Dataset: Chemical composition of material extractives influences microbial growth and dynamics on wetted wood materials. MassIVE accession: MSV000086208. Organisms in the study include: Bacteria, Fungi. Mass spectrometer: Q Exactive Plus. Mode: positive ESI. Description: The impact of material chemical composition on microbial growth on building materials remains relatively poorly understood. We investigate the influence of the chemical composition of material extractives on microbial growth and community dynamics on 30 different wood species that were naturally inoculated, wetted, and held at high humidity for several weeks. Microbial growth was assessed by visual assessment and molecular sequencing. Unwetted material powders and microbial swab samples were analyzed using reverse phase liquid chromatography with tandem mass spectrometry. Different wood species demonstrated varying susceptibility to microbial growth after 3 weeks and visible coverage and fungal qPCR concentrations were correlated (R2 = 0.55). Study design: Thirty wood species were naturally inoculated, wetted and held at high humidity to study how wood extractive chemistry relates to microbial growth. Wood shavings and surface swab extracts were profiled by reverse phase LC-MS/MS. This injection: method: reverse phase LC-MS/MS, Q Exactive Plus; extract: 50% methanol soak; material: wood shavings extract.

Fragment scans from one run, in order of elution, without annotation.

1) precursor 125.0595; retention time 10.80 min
54.919 72
68.930 71
107.885 73
111.020 100
125.061 97

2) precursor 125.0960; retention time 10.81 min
83.049 63
111.021 100
125.097 89

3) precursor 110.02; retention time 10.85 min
67.054 26
68.993 13
72.937 93
77.999 100
78.998 16
81.033 21
82.996 20
87.004 60
88.004 17
90.948 13

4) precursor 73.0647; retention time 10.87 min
57.441 17
70.516 16
73.065 100

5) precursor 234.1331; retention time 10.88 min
67.051 4
100.112 8
111.044 23
147.118 4
155.070 34
156.074 5
173.081 49
175.172 4
199.097 4
217.107 100

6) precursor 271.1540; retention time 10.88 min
75.026 4
81.871 4
97.100 4
137.060 27
154.853 4
182.057 10
197.081 100
230.211 67

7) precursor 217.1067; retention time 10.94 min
55.055 7
83.049 22
101.060 7
111.044 48
112.878 3
135.926 20
155.070 100
156.073 5
173.081 73
199.096 7
211.765 4
217.106 88

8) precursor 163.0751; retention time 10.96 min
55.054 10
57.070 32
89.060 39
105.033 100
131.049 7
144.943 6
145.065 7
163.075 60

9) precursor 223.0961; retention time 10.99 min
59.049 1
72.937 5
73.065 2
84.938 1
96.972 8
97.969 16
112.967 2
113.964 31
125.964 1
129.039 1
137.964 23
138.971 8
139.963 1
140.961 12
141.935 5
141.958 33
149.023 100
150.027 5
155.975 6
156.982 5
159.946 9
159.969 1
167.071 3
177.054 6
177.957 1
182.962 8

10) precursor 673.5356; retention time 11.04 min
75.026 100
76.025 1
89.041 3
93.037 9
117.073 32
286.219 18
287.222 1
304.230 10
328.267 11
347.306 1
588.280 1

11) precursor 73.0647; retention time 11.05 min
54.241 19
62.730 20
64.407 24
73.065 100

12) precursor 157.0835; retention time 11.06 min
74.937 17
75.026 33
97.065 6
97.953 5
102.091 52
115.964 53
116.070 7
140.087 4
157.084 100

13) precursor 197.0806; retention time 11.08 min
73.028 4
74.938 1
93.033 1
113.964 11
115.964 12
125.060 9
137.060 4
151.039 34
152.047 6
157.083 7
179.070 16
182.057 100
183.061 7
197.081 28

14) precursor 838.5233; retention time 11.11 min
227.069 2
231.064 11
243.065 12
245.080 15
257.080 7
271.096 8
285.112 4
393.241 2
411.252 100
412.256 14

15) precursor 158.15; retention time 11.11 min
75.026 13
102.091 26
117.960 3
158.154 100

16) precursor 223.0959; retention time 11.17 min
54.942 1
55.946 1
60.009 1
76.111 1
96.972 3
97.969 11
113.964 17
137.964 23
138.972 5
140.962 9
141.935 3
141.959 18
149.023 100
150.026 2
155.974 7
156.983 3
159.946 7
177.055 7
180.970 1
182.962 9
200.973 2

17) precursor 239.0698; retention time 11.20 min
51.988 7
59.049 18
91.054 10
105.033 100
140.047 8
151.010 8
163.075 71

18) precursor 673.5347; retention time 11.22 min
75.026 100
76.025 1
89.041 1
93.037 8
113.850 1
117.073 32
286.219 21
289.834 1
304.228 12
328.266 6
360.235 1
417.118 1
450.951 1

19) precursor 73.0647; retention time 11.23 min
63.406 25
67.097 18
73.065 100

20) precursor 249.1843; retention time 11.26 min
118.078 17
150.068 10
161.096 100
162.099 5

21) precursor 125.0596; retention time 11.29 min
82.065 43
111.020 100
125.060 53

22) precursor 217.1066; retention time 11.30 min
51.975 3
55.054 3
60.945 2
83.049 23
101.059 5
111.044 52
127.075 4
135.926 7
155.070 100
173.081 78
199.097 6
217.106 88

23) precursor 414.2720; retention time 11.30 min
121.065 7
123.044 16
175.783 4
231.065 100
232.069 23
331.780 4
405.699 4
414.272 15

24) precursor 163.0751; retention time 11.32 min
55.054 10
57.070 12
82.014 8
89.060 40
105.034 100
111.069 8
119.835 6
131.048 9
144.929 6
145.065 7
163.075 52

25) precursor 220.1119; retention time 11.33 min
55.054 6
57.070 12
89.060 14
92.049 6
161.096 9
194.168 6
220.112 100

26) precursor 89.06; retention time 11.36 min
70.065 68
72.044 100

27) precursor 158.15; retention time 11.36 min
57.070 2
75.026 16
102.091 29
117.959 3
123.965 2
158.154 100

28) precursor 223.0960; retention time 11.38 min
54.919 1
73.065 2
97.969 2
112.967 2
113.964 9
114.948 1
133.040 1
137.964 23
138.972 7
140.962 8
141.935 3
141.959 13
149.023 100
150.027 7
155.975 6
156.983 2
159.945 10
167.070 3
177.054 10
177.956 2
182.961 12
198.972 1
200.971 2

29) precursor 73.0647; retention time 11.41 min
53.893 16
63.629 17
73.065 100

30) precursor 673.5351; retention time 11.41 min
75.026 100
76.026 1
93.036 7
117.073 30
149.045 1
286.219 23
287.223 1
304.229 9
328.265 10
360.240 1
